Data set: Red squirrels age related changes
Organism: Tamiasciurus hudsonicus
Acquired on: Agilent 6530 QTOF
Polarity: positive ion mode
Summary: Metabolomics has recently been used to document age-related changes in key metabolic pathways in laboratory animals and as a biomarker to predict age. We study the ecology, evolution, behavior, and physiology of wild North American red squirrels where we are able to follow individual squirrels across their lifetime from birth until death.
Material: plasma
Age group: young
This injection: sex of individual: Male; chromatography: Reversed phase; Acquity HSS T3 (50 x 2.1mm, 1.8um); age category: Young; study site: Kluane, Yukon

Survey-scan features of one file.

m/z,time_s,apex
212.069,712,2.8e3
213.066,713,5.7e3
183.099,716,5.5e3
125.096,716,2.6e3
143.108,717,2.6e3
230.175,719,2.7e3
361.140,723,4.5e3
922.010,725,1.1e4
552.764,729,3.7e3
362.191,734,5.2e3
351.201,734,3.1e3
362.194,735,4.7e3
359.712,735,2.7e3
433.240,735,3.8e3
151.076,737,8.5e3
209.117,737,5.5e3
249.111,739,9.2e3
183.101,740,6.6e3
165.091,740,3.8e3
223.095,741,1.7e4
184.992,746,4.1e3
216.160,746,2.7e3
319.117,747,4.6e3
198.148,747,2.9e3
188.165,748,6.3e3
238.142,748,3.6e3
195.100,748,1.2e4
155.107,748,7.8e3
184.990,751,4.0e3
381.729,758,3.4e3
384.206,758,4.2e3
184.990,761,4.3e3
265.062,762,3.5e3
243.079,762,2.7e3
389.215,768,3.2e3
472.313,770,3.8e3
477.268,770,5.3e3
299.111,770,4.4e3
175.112,772,7.0e3
157.122,780,3.7e3
